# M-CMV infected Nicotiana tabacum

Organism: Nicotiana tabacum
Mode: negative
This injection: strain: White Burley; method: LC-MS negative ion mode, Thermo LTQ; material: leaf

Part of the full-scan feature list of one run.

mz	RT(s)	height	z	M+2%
88.1	5	1.7e3	-	-
96.1	7	8.8e2	-	-
178.2	12	9.7e2	-	-
96.1	14	8.0e2	-	-
254.5	18	1.9e3	-	-
160.4	18	8.1e2	-	-
222.2	23	7.5e2	-	-
96.1	25	8.0e2	-	-
178.2	27	8.9e2	-	-
88.1	29	1.9e3	-	-
178.3	31	1.2e3	-	-
638.3	34	2.1e3	-	-
219.0	34	2.1e3	-	-
427.1	34	1.2e3	-	-
409.2	34	7.8e2	-	-
110.2	35	1.4e3	-	-
407.6	36	2.7e3	-	-
95.0	37	5.9e3	-	-
343.0	37	5.9e3	-	-
151.0	37	5.7e3	-	-
330.9	37	5.7e3	-	-
357.8	37	5.7e3	-	-
527.9	37	5.6e3	-	-
671.8	37	5.5e3	-	-
242.9	37	5.5e3	-	-
357.0	37	5.4e3	-	-
515.0	37	5.4e3	-	-
270.1	37	5.4e3	-	-
297.1	37	5.4e3	-	-
662.9	37	5.2e3	-	-
408.9	37	5.2e3	-	-
449.9	37	5.1e3	-	-
462.9	37	5.0e3	-	-
777.9	37	4.9e3	-	-
569.8	37	4.9e3	-	-
373.7	37	4.8e3	-	-
350.2	37	4.7e3	-	-
705.7	37	4.7e3	-	-
694.7	37	4.6e3	-	-
204.0	37	4.5e3	-	-
601.8	37	4.5e3	-	-
407.0	37	4.4e3	-	-
282.0	37	4.4e3	-	-
390.9	37	4.4e3	-	-
228.0	37	4.2e3	-	-
628.4	37	4.0e3	-	-
220.0	37	3.9e3	-	-
608.0	37	3.9e3	-	-
252.1	37	3.9e3	-	-
330.2	37	3.4e3	-	-
433.9	37	3.3e3	-	-
507.9	37	3.0e3	-	-
454.8	38	5.9e3	-	-
448.9	38	5.9e3	-	-
488.8	38	5.9e3	-	-
564.7	38	5.9e3	-	-
486.0	38	5.8e3	-	-
558.9	38	5.8e3	-	-
510.1	38	5.8e3	-	-
240.9	38	5.7e3	-	-
525.0	38	5.7e3	-	-
518.9	38	5.6e3	-	-
605.9	38	5.5e3	-	-
524.0	38	5.5e3	-	-
537.9	38	5.5e3	-	-
217.0	38	5.3e3	-	-
548.8	38	5.2e3	-	-
474.8	38	5.1e3	-	-
294.9	38	5.1e3	-	-
533.9	38	5.1e3	-	-
614.0	38	5.1e3	-	-
444.0	38	5.1e3	-	-
514.3	38	5.1e3	-	-
394.8	38	5.0e3	-	-
639.9	38	5.0e3	-	-
372.7	38	5.0e3	-	-
435.9	38	4.9e3	-	-
597.1	38	4.9e3	-	-
625.2	38	4.8e3	-	-
477.0	38	4.8e3	-	-
445.9	38	4.7e3	-	-
480.1	38	4.7e3	-	-
609.8	38	4.6e3	-	-
308.2	38	4.6e3	-	-
665.1	38	4.5e3	-	-
516.1	38	4.5e3	-	-
553.9	38	4.4e3	-	-
469.8	38	4.3e3	-	-
411.8	38	4.3e3	-	-
376.8	38	4.2e3	-	-
572.1	38	4.2e3	-	-
596.1	38	4.2e3	-	-
473.8	38	4.2e3	-	-
382.0	38	4.1e3	-	-
453.9	38	4.0e3	-	-
598.9	38	4.0e3	-	-
651.9	38	4.0e3	-	-
710.7	38	4.0e3	-	-
576.6	38	4.0e3	-	-
606.8	38	3.7e3	-	-
495.7	38	3.7e3	-	-
272.9	38	3.7e3	-	-
450.9	38	3.6e3	-	-
655.8	38	3.6e3	-	-
882.8	38	3.6e3	-	-
787.2	38	3.5e3	-	-
456.9	38	3.3e3	-	-
345.0	38	3.1e3	-	-
792.1	38	5.9e3	-	-
559.9	38	5.9e3	-	-
292.1	38	5.8e3	-	-
530.7	38	5.7e3	-	-
284.0	38	5.6e3	-	-
719.9	38	5.6e3	-	-
505.9	38	5.6e3	-	-
640.8	38	5.5e3	-	-
521.9	38	5.5e3	-	-
562.8	38	5.3e3	-	-
693.8	38	5.2e3	-	-
558.0	38	5.2e3	-	-
600.8	38	5.2e3	-	-
752.6	38	5.1e3	-	-
561.9	38	5.0e3	-	-
743.6	38	4.8e3	-	-
321.0	38	4.7e3	-	-
698.3	38	4.6e3	-	-
632.9	38	4.6e3	-	-
579.0	38	4.5e3	-	-
520.8	38	4.5e3	-	-
635.8	38	4.4e3	-	-
638.0	38	4.3e3	-	-
812.4	38	4.2e3	-	-
420.8	38	4.1e3	-	-
673.8	38	4.1e3	-	-
610.8	38	4.1e3	-	-
672.7	38	4.0e3	-	-
725.7	38	4.0e3	-	-
645.0	38	3.9e3	-	-
739.5	38	3.8e3	-	-
820.8	38	3.8e3	-	-
745.7	38	3.7e3	-	-
658.0	38	3.5e3	-	-
538.7	39	5.8e3	-	-
542.0	39	5.8e3	-	-
574.9	39	5.4e3	-	-
737.5	39	5.2e3	1	-
573.9	39	5.2e3	-	-
716.5	39	5.1e3	-	-
684.4	39	5.0e3	-	-
717.9	39	5.0e3	-	-
513.8	39	4.9e3	-	-
585.7	39	4.8e3	-	-
755.7	39	4.8e3	-	-
742.8	39	4.6e3	-	-
615.8	39	4.6e3	-	-
772.6	39	4.5e3	-	-
130.2	39	4.5e3	-	-
685.3	39	4.4e3	-	-
729.9	39	4.3e3	-	-
801.2	39	4.3e3	-	-
299.9	39	4.2e3	-	-
633.8	39	4.0e3	-	-
653.0	39	3.9e3	-	-
822.6	39	3.8e3	-	-
970.5	39	3.4e3	-	-
864.5	39	3.3e3	-	-
762.8	39	3.3e3	-	-
549.6	39	3.2e3	-	-
654.8	39	3.0e3	-	-
770.7	39	5.8e3	1	-
612.9	39	5.7e3	-	-
501.8	39	5.5e3	-	-
768.7	39	5.5e3	-	-
642.7	39	5.4e3	-	-
502.9	39	4.8e3	-	-
540.9	39	4.7e3	-	-
565.2	39	4.7e3	-	-
769.5	39	4.6e3	-	-
844.6	39	4.5e3	-	-
642.1	39	4.4e3	-	-
234.2	39	4.1e3	-	-
636.9	39	4.0e3	-	-
669.8	39	3.8e3	-	-
659.9	39	3.7e3	-	-
923.7	39	3.7e3	-	-
746.7	39	3.7e3	-	-
399.9	39	3.6e3	-	-
574.4	39	3.6e3	-	-
748.5	39	3.6e3	-	-
779.4	39	3.2e3	-	-
675.9	39	2.8e3	-	-
801.9	39	2.6e3	-	-
194.1	39	5.9e3	-	-
152.1	39	5.6e3	-	-
946.7	39	5.1e3	-	-
774.7	39	5.0e3	1	-
624.0	39	5.0e3	-	-
871.6	39	4.8e3	-	-
797.1	39	4.5e3	-	-
809.7	39	4.4e3	-	-
